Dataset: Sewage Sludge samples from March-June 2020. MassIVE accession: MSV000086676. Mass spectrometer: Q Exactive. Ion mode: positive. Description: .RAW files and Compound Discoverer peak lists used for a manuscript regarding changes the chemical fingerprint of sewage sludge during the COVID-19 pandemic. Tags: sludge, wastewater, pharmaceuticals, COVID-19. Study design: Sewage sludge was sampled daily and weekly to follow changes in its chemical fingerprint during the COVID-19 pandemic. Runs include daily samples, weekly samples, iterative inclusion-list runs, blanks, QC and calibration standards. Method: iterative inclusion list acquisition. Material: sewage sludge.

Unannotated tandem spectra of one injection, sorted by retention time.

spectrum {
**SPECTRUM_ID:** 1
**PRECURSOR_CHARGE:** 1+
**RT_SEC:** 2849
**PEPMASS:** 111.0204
Ion m/z | Intensity
97.0099 | 999
88.0048 | 453
106.0151 | 185
111.0210 | 62
78.9952 | 45
}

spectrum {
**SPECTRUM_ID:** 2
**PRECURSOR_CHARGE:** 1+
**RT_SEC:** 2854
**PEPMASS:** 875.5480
Ion m/z | Intensity
429.2094 | 999
469.3286 | 620
317.0852 | 157
92.0111 | 79
795.5882 | 58
356.4117 | 50
444.7877 | 47
312.3816 | 47
103.0171 | 45
121.0916 | 43
}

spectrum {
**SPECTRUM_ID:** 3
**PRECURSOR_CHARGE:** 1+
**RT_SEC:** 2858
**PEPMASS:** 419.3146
Ion m/z | Intensity
149.0232 | 999
71.0863 | 981
57.0708 | 603
85.1017 | 423
167.0336 | 68
104.0164 | 61
267.0541 | 45
}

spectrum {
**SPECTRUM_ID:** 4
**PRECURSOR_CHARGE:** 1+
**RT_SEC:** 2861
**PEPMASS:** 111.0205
Ion m/z | Intensity
97.0099 | 999
88.0048 | 487
106.0151 | 220
111.0210 | 92
}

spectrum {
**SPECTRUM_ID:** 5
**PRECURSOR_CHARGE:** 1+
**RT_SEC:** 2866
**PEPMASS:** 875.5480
Ion m/z | Intensity
429.2101 | 999
469.3271 | 529
317.0846 | 196
681.9378 | 87
866.9174 | 59
92.0103 | 56
596.0431 | 49
70.0783 | 46
78.9951 | 45
104.0613 | 43
93.9031 | 42
61.9957 | 41
}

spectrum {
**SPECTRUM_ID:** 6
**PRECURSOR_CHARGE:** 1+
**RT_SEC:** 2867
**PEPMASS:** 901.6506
Ion m/z | Intensity
469.3276 | 999
455.3122 | 795
92.0120 | 120
106.8709 | 42
98.0155 | 41
}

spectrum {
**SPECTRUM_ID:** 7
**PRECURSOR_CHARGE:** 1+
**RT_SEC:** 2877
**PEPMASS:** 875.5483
Ion m/z | Intensity
429.2097 | 999
469.3293 | 425
317.0845 | 136
92.0139 | 116
92.0085 | 84
681.8896 | 67
725.9067 | 63
443.3346 | 57
}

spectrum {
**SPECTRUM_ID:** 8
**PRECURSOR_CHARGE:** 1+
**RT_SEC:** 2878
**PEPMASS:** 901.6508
Ion m/z | Intensity
455.3124 | 999
469.3281 | 951
92.0114 | 103
441.2929 | 51
681.9382 | 48
282.1011 | 48
796.7310 | 47
}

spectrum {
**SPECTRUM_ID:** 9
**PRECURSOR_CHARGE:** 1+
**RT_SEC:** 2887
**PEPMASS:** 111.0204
Ion m/z | Intensity
97.0099 | 999
88.0047 | 492
106.0152 | 230
111.0208 | 70
78.9951 | 40
}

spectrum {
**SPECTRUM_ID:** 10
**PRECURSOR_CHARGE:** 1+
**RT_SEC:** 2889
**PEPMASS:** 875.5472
Ion m/z | Intensity
429.2089 | 999
469.3275 | 438
317.0863 | 174
435.9070 | 74
454.2985 | 68
495.6775 | 64
69.8896 | 55
61.0187 | 51
}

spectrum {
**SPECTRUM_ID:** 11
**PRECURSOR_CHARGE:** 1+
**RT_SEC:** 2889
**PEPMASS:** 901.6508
Ion m/z | Intensity
455.3120 | 999
469.3286 | 900
92.0141 | 104
92.0092 | 94
681.8470 | 84
433.1451 | 67
716.3754 | 62
865.2772 | 57
385.4460 | 57
606.6698 | 55
67.9958 | 48
223.8879 | 47
62.9560 | 45
455.2542 | 44
128.9528 | 42
}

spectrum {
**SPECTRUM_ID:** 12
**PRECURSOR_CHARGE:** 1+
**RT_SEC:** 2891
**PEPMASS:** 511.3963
Ion m/z | Intensity
511.3954 | 999
92.0099 | 148
470.3327 | 112
120.0774 | 52
71.0668 | 51
57.9856 | 47
}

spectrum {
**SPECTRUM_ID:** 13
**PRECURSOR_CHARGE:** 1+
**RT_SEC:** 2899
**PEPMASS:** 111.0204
Ion m/z | Intensity
97.0099 | 999
88.0048 | 517
106.0151 | 230
111.0208 | 55
}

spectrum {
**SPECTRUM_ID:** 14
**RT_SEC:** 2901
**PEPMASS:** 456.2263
Ion m/z | Intensity
214.9498 | 999
168.9444 | 878
138.9338 | 817
71.0862 | 397
57.0707 | 361
105.0007 | 112
92.0133 | 83
327.0771 | 74
139.0674 | 70
78.9677 | 58
274.0985 | 54
}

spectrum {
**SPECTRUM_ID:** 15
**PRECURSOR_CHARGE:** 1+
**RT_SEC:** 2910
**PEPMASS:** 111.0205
Ion m/z | Intensity
97.0100 | 999
88.0048 | 488
106.0151 | 223
111.0209 | 61
78.9949 | 45
}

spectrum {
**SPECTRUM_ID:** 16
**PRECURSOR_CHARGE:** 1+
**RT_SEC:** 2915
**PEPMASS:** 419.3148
Ion m/z | Intensity
71.0863 | 999
149.0231 | 873
57.0708 | 645
85.1018 | 458
177.8437 | 66
206.9698 | 66
124.9588 | 66
329.7577 | 58
}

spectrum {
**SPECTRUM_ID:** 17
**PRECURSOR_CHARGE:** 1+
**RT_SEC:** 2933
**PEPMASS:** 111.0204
Ion m/z | Intensity
97.0099 | 999
88.0048 | 499
106.0151 | 166
111.0208 | 68
78.9949 | 48
}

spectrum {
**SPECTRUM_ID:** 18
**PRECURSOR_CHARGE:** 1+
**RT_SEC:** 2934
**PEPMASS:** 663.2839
Ion m/z | Intensity
663.2836 | 999
225.0924 | 308
194.1274 | 156
461.1841 | 85
114.9828 | 84
285.1135 | 83
240.9238 | 70
83.0109 | 69
181.8237 | 68
155.1366 | 67
81.8956 | 66
89.0154 | 63
61.0463 | 61
96.0976 | 58
75.9942 | 58
51.9834 | 49
}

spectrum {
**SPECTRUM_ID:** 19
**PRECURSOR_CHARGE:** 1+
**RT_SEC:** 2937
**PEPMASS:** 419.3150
Ion m/z | Intensity
149.0231 | 999
71.0863 | 879
57.0708 | 539
85.1017 | 478
92.0114 | 84
69.0707 | 67
92.0906 | 67
133.1640 | 60
}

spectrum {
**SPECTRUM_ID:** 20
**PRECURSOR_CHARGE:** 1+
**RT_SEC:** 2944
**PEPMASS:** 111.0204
Ion m/z | Intensity
97.0100 | 999
88.0048 | 469
106.0149 | 237
111.0203 | 45
78.9951 | 41
}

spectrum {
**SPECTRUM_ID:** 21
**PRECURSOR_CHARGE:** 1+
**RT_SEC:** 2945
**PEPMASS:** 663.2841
Ion m/z | Intensity
663.2827 | 999
225.0914 | 361
461.1805 | 201
194.1283 | 168
83.0112 | 133
92.0127 | 100
179.1046 | 88
285.1125 | 81
536.2194 | 71
405.9655 | 67
101.9723 | 65
226.0990 | 63
114.9827 | 62
495.2595 | 60
}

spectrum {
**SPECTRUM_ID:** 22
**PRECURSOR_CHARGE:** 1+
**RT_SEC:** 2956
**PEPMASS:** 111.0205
Ion m/z | Intensity
97.0099 | 999
88.0048 | 397
106.0151 | 151
111.0210 | 60
}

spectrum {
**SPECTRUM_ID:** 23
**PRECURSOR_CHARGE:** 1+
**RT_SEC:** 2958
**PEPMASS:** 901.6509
Ion m/z | Intensity
455.3128 | 999
469.3286 | 943
92.0129 | 124
497.3633 | 118
681.8704 | 87
427.2829 | 80
215.1181 | 56
138.1282 | 51
117.9716 | 49
386.3786 | 46
156.0476 | 44
}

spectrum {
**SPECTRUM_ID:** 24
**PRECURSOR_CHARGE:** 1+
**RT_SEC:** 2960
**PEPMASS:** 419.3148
Ion m/z | Intensity
149.0231 | 999
71.0863 | 923
57.0708 | 613
85.1018 | 430
92.0109 | 84
}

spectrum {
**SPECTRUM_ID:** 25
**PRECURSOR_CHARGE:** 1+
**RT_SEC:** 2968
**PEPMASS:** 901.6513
Ion m/z | Intensity
469.3282 | 999
455.3118 | 830
92.0103 | 112
686.5190 | 80
775.7711 | 76
681.8854 | 72
368.9927 | 68
397.8337 | 62
117.1293 | 61
184.9964 | 56
72.9245 | 51
}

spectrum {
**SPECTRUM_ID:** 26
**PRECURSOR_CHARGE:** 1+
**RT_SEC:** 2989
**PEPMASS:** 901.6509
Ion m/z | Intensity
469.3278 | 999
455.3117 | 876
483.3450 | 179
441.2953 | 127
469.2613 | 82
790.6972 | 63
873.7373 | 60
437.7315 | 56
121.0127 | 55
}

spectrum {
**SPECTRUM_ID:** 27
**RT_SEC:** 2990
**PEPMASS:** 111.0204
Ion m/z | Intensity
97.0100 | 999
88.0048 | 472
106.0151 | 215
111.0208 | 55
}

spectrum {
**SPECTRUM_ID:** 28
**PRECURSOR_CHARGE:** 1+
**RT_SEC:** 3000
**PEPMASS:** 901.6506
Ion m/z | Intensity
469.3284 | 999
455.3128 | 980
483.3431 | 350
441.2960 | 258
329.1732 | 85
681.8747 | 69
105.0109 | 57
254.9779 | 56
616.3809 | 56
76.9406 | 49
424.5036 | 48
}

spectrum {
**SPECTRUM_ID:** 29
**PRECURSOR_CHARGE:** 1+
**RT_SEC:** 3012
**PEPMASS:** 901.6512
Ion m/z | Intensity
469.3284 | 999
455.3127 | 957
483.3421 | 568
441.2968 | 509
681.9067 | 107
662.9183 | 74
781.8753 | 70
465.1611 | 69
149.8573 | 58
}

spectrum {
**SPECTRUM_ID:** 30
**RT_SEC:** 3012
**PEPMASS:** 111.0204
Ion m/z | Intensity
97.0099 | 999
88.0047 | 340
106.0150 | 265
111.0204 | 43
}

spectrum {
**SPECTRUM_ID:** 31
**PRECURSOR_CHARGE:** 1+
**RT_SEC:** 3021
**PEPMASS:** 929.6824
Ion m/z | Intensity
483.3437 | 999
469.3275 | 908
441.2960 | 101
511.3734 | 91
329.1680 | 73
681.8842 | 72
202.1162 | 61
525.3540 | 57
158.8908 | 50
}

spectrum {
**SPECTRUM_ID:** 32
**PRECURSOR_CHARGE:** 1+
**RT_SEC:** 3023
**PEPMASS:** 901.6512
Ion m/z | Intensity
469.3279 | 999
455.3131 | 924
483.3442 | 736
441.2969 | 657
771.3828 | 84
308.7087 | 83
681.9160 | 82
329.1709 | 81
243.2698 | 73
581.9179 | 64
65.9976 | 51
}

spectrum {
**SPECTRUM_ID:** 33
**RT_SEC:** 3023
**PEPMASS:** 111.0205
Ion m/z | Intensity
97.0100 | 999
88.0048 | 492
106.0151 | 230
111.0213 | 56
}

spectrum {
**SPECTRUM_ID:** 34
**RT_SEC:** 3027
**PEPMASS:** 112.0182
Ion m/z | Intensity
98.0076 | 999
89.0025 | 498
107.0126 | 237
97.0102 | 71
88.0048 | 64
}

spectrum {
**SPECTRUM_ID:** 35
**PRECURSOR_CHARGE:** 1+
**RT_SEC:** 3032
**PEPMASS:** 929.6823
Ion m/z | Intensity
483.3435 | 999
469.3278 | 896
511.3774 | 113
441.2974 | 87
329.1699 | 59
564.6257 | 57
243.8801 | 48
681.8712 | 45
403.0331 | 40
}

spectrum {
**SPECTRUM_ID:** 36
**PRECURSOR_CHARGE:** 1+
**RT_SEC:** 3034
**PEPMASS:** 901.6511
Ion m/z | Intensity
455.3126 | 999
469.3282 | 839
483.3424 | 648
441.2986 | 519
329.1724 | 87
801.9872 | 81
409.7874 | 69
}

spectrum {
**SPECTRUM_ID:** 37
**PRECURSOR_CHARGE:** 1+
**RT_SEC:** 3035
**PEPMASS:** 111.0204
Ion m/z | Intensity
97.0100 | 999
88.0048 | 400
106.0151 | 156
}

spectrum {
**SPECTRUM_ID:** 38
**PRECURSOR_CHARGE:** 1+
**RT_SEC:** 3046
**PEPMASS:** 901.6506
Ion m/z | Intensity
469.3271 | 999
455.3124 | 830
483.3465 | 571
441.2966 | 430
681.9148 | 75
822.6481 | 60
99.8954 | 55
368.2960 | 54
566.6249 | 52
}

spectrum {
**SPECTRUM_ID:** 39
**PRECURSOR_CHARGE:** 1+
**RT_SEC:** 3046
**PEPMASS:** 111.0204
Ion m/z | Intensity
97.0099 | 999
88.0047 | 498
106.0150 | 234
111.0210 | 48
}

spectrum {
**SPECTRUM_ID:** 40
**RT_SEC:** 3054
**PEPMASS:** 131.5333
Ion m/z | Intensity
121.9663 | 999
62.9299 | 764
97.0100 | 598
88.0048 | 455
86.0971 | 153
106.0148 | 148
115.9645 | 105
92.0103 | 67
117.8897 | 57
80.0919 | 52
}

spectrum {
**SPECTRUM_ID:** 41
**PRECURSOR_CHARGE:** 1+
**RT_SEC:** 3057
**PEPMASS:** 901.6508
Ion m/z | Intensity
469.3281 | 999
455.3128 | 877
483.3444 | 475
441.2970 | 430
681.8339 | 80
721.9724 | 73
446.9120 | 59
329.1718 | 54
122.8912 | 49
280.3138 | 49
113.1208 | 48
}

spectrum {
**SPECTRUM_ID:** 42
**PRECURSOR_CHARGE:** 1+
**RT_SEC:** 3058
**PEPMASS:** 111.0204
Ion m/z | Intensity
97.0099 | 999
88.0048 | 454
106.0151 | 208
111.0208 | 41
}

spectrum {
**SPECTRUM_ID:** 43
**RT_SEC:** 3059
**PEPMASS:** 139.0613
Ion m/z | Intensity
116.9721 | 999
139.0614 | 848
69.0455 | 552
57.9357 | 242
115.9641 | 218
111.0675 | 71
121.0396 | 53
112.0506 | 47
}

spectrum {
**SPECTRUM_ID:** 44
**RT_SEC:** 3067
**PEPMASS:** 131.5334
Ion m/z | Intensity
97.0098 | 999
62.9299 | 799
121.9662 | 759
88.0047 | 513
86.0969 | 183
115.9641 | 182
106.0154 | 155
122.0517 | 56
115.0108 | 50
}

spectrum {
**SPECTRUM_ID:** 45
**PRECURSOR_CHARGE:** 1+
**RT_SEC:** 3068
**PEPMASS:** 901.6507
Ion m/z | Intensity
455.3124 | 999
469.3279 | 909
483.3445 | 337
441.2969 | 299
329.1729 | 78
681.2991 | 51
535.4976 | 50
143.0058 | 50
533.2207 | 43
}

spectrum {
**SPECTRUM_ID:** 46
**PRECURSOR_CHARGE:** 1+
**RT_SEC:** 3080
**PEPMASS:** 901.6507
Ion m/z | Intensity
455.3122 | 999
469.3279 | 933
441.2964 | 143
483.3440 | 139
469.2599 | 43
329.1708 | 41
}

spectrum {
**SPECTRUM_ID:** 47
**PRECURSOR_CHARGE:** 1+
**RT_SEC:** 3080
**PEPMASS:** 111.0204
Ion m/z | Intensity
97.0099 | 999
88.0048 | 414
106.0151 | 195
111.0208 | 54
}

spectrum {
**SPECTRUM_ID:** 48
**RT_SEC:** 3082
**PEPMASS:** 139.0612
Ion m/z | Intensity
116.9721 | 999
139.0613 | 733
69.0455 | 640
115.9644 | 281
57.9358 | 199
111.0669 | 87
121.0400 | 45
}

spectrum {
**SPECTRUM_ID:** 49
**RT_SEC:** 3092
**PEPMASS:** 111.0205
Ion m/z | Intensity
97.0099 | 999
88.0048 | 471
106.0152 | 224
111.0209 | 45
}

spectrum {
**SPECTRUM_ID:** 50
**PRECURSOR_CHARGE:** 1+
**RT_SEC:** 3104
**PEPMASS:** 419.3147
Ion m/z | Intensity
149.0232 | 999
71.0863 | 672
57.0708 | 431
85.1018 | 339
}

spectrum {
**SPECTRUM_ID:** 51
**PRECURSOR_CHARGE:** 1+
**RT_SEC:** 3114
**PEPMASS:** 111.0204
Ion m/z | Intensity
97.0099 | 999
88.0047 | 391
106.0151 | 139
}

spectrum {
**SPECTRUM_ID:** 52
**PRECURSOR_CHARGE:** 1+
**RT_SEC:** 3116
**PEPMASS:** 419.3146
Ion m/z | Intensity
149.0232 | 999
71.0863 | 656
57.0708 | 403
85.1018 | 327
}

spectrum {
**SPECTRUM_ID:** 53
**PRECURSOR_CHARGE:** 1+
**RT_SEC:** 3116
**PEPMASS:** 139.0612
Ion m/z | Intensity
116.9721 | 999
139.0612 | 682
69.0455 | 560
57.9357 | 247
115.9639 | 221
92.0134 | 106
111.0669 | 80
98.9618 | 51
121.0396 | 42
112.0511 | 42
}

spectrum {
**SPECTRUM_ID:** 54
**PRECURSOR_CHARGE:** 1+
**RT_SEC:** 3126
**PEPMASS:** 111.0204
Ion m/z | Intensity
97.0099 | 999
88.0048 | 450
106.0150 | 193
111.0209 | 44
}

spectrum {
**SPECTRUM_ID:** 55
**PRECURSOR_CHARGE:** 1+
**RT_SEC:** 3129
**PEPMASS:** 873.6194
Ion m/z | Intensity
441.2972 | 999
455.3112 | 952
469.3326 | 138
427.2826 | 105
92.0101 | 88
404.3295 | 78
510.2269 | 75
399.9268 | 71
68.9226 | 63
139.9887 | 58
}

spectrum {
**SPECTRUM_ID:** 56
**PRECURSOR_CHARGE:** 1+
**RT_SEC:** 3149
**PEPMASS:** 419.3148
Ion m/z | Intensity
149.0232 | 999
71.0863 | 780
57.0708 | 479
85.1018 | 361
}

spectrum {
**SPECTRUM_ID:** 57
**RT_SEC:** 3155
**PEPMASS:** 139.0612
Ion m/z | Intensity
116.9721 | 999
139.0613 | 683
69.0455 | 518
115.9641 | 348
57.9357 | 285
111.0668 | 83
121.0391 | 72
93.8730 | 42
112.0504 | 42
}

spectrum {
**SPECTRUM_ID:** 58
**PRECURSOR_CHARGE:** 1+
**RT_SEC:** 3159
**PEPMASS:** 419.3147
Ion m/z | Intensity
149.0232 | 999
71.0863 | 639
57.0708 | 418
85.1018 | 324
}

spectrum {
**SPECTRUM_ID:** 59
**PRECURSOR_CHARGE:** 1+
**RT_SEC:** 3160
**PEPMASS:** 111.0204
Ion m/z | Intensity
97.0099 | 999
88.0048 | 460
106.0151 | 167
}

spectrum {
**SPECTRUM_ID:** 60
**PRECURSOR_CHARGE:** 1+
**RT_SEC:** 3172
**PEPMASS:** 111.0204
Ion m/z | Intensity
97.0099 | 999
88.0048 | 499
106.0152 | 214
111.0211 | 41
}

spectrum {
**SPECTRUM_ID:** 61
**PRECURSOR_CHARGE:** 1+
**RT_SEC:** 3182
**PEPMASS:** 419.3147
Ion m/z | Intensity
149.0232 | 999
71.0863 | 650
85.1018 | 326
57.0707 | 325
}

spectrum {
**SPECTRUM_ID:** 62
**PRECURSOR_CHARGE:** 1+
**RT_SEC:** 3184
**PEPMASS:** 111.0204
Ion m/z | Intensity
97.0099 | 999
88.0047 | 454
106.0151 | 229
}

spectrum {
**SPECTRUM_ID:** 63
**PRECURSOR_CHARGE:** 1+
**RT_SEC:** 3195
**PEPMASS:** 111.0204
Ion m/z | Intensity
97.0099 | 999
88.0047 | 529
106.0151 | 193
}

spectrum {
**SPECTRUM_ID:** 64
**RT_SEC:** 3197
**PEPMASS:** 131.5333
Ion m/z | Intensity
97.0099 | 999
88.0048 | 465
62.9299 | 349
121.9664 | 324
106.0149 | 172
115.9641 | 102
116.9719 | 62
78.9996 | 50
}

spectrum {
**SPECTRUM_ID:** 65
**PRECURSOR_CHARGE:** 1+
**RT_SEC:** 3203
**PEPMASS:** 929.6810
Ion m/z | Intensity
483.3424 | 999
469.3278 | 921
92.0126 | 135
329.1715 | 68
349.8250 | 48
334.2066 | 44
505.6641 | 43
}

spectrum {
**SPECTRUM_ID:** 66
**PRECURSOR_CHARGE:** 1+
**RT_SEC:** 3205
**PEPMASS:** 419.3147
Ion m/z | Intensity
149.0232 | 999
71.0863 | 725
57.0708 | 418
85.1018 | 413
127.1483 | 48
330.6821 | 46
153.0369 | 42
}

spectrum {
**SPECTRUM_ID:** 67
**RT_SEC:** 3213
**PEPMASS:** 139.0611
Ion m/z | Intensity
116.9720 | 999
139.0610 | 536
69.0455 | 367
115.9643 | 273
57.9357 | 267
111.0669 | 76
}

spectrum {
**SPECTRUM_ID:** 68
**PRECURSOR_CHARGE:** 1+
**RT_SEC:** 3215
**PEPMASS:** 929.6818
Ion m/z | Intensity
469.3284 | 999
483.3432 | 982
92.0103 | 122
873.1797 | 73
681.8714 | 71
789.2429 | 63
}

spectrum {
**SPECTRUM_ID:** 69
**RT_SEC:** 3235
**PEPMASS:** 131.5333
Ion m/z | Intensity
97.0099 | 999
121.9663 | 497
88.0048 | 462
62.9299 | 431
106.0149 | 270
115.9643 | 122
95.8637 | 57
100.0145 | 56
109.0193 | 50
55.0653 | 46
111.1347 | 44
}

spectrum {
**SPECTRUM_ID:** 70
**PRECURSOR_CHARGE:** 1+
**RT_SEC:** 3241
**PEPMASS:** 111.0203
Ion m/z | Intensity
97.0099 | 999
88.0047 | 423
106.0150 | 208
}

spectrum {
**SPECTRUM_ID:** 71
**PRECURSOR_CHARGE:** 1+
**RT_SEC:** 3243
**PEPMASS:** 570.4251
Ion m/z | Intensity
124.0870 | 999
92.0110 | 170
58.0013 | 49
143.1365 | 49
}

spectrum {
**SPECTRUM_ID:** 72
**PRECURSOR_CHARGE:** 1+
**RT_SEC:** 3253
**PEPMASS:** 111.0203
Ion m/z | Intensity
97.0099 | 999
88.0048 | 572
106.0149 | 230
78.9996 | 41
}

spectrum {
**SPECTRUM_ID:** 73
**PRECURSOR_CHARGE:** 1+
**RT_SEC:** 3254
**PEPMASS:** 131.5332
Ion m/z | Intensity
97.0099 | 999
88.0048 | 579
121.9661 | 558
62.9299 | 484
106.0151 | 168
115.9647 | 127
116.9721 | 80
51.9475 | 46
}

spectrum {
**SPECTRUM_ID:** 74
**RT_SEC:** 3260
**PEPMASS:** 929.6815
Ion m/z | Intensity
483.3433 | 999
469.3282 | 910
92.0094 | 170
92.0145 | 104
182.9731 | 74
195.2163 | 74
403.9620 | 70
141.0439 | 68
77.0431 | 64
77.9561 | 55
}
